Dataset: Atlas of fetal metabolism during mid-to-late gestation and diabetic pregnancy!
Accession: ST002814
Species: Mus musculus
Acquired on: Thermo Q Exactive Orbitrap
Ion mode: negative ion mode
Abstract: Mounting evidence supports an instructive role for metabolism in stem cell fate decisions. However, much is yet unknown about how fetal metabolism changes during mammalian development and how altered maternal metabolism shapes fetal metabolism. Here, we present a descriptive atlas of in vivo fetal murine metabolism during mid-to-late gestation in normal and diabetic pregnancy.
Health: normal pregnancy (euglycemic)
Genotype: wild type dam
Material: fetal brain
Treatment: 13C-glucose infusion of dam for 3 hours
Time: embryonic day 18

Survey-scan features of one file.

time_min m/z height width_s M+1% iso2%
19.04 116.971 1.8e5 27 - -
19.04 116.924 1.7e5 17 - -
19.04 194.948 9.1e4 68 - -
19.04 116.992 9.0e4 27 - -
19.04 72.961 6.5e4 21 - -
19.04 159.005 5.9e4 41 - -
19.04 72.951 5.6e4 24 - -
19.04 612.638 5.1e4 51 - -
19.04 514.680 4.9e4 55 - -
19.04 182.896 4.2e4 41 - -
19.04 638.681 4.0e4 55 - -
19.04 222.019 3.4e4 97 - -
19.04 678.639 3.3e4 44 - -
19.04 158.910 3.2e4 24 - -
19.04 160.939 3.0e4 38 - -
19.04 798.574 2.6e4 31 - -
19.04 622.707 2.4e4 51 - -
19.04 617.672 2.4e4 35 - -
19.04 609.685 2.3e4 45 - -
19.04 362.858 2.0e4 14 - -
19.04 714.592 2.0e4 48 - -
19.04 95.994 1.8e4 21 - -
19.04 118.942 1.7e4 17 - -
19.04 644.689 1.6e4 21 - -
19.04 198.979 1.6e4 14 - -
19.10 636.682 7.6e4 55 - -
19.10 154.907 4.5e4 27 - -
19.10 198.933 4.2e4 38 - -
19.10 616.673 2.1e4 41 - -
19.10 836.529 2.0e4 51 - -
19.10 158.935 1.7e4 79 - -
19.16 116.945 1.4e5 18 - -
19.16 160.927 6.0e4 41 - -
19.16 72.975 5.5e4 38 - -
19.16 576.680 3.6e4 55 - -
19.16 712.594 3.2e4 51 - -
19.16 736.573 2.4e4 48 - -
19.16 796.576 2.4e4 51 - -
19.16 756.557 2.0e4 48 - -
19.22 516.718 3.2e4 38 - -
19.22 567.695 2.5e4 35 - -
19.22 628.663 2.3e4 34 - -
19.22 497.740 2.1e4 55 - -
19.27 650.593 2.2e4 48 - -
19.27 585.673 1.9e4 45 - -
19.27 874.483 1.7e4 24 - -
19.27 702.625 1.3e4 38 - -
19.34 698.618 2.7e4 48 - -
19.34 539.729 1.3e4 27 - -
19.39 500.705 8.7e3 27 - -
19.45 182.976 1.5e4 171 - -
19.51 182.954 5.9e4 94 - -
19.51 125.958 1.7e4 55 - -
19.51 478.723 1.7e4 27 - -
19.51 182.945 1.6e4 48 - -
19.56 340.828 2.3e4 72 - -
19.56 184.951 1.8e4 38 - -
19.56 514.706 1.6e4 31 - -
19.56 525.703 1.4e4 31 - -
19.56 540.723 1.2e4 27 - -
19.56 669.654 1.0e4 20 - -
19.56 752.546 9.7e3 17 - -
19.56 508.713 8.9e3 20 - -
19.56 820.620 8.9e3 27 - -
19.62 396.794 2.3e4 45 - -
19.62 498.734 1.9e4 41 - -
19.62 336.807 1.8e4 38 - -
19.62 306.075 1.1e4 194 - -
19.62 361.148 9.7e3 163 - -
19.62 316.847 9.0e3 24 - -
19.62 440.784 8.6e3 17 - -
19.68 184.951 1.8e4 41 - -
19.68 496.751 1.4e4 34 - -
19.68 534.707 1.4e4 31 - -
19.68 730.608 9.5e3 21 - -
19.73 470.759 1.2e4 31 - -
19.73 203.907 9.1e3 24 - -
19.79 166.050 1.7e4 66 - -
19.79 272.836 1.7e4 41 - -
19.79 392.772 1.5e4 34 - -
19.79 370.803 1.4e4 31 - -
19.79 256.894 1.4e4 52 - -
19.79 234.902 1.1e4 38 - -
19.79 269.053 1.0e4 31 - -
19.79 202.938 8.9e3 24 - -
19.85 254.861 4.4e4 45 - -
19.85 294.850 2.7e4 41 - -
19.85 380.820 2.7e4 28 - -
19.85 442.766 1.8e4 31 - -
19.85 190.890 1.4e4 45 - -
19.85 518.732 1.3e4 24 - -
19.85 403.920 1.2e4 41 - -
19.85 240.881 1.1e4 21 - -
19.85 480.778 1.0e4 21 - -
19.85 420.812 9.3e3 17 - -
19.85 474.772 8.9e3 21 - -
19.85 458.740 8.7e3 14 - -
19.85 586.696 8.7e3 14 - -
19.85 94.969 8.6e3 143 - -
19.91 376.797 2.6e4 38 - -
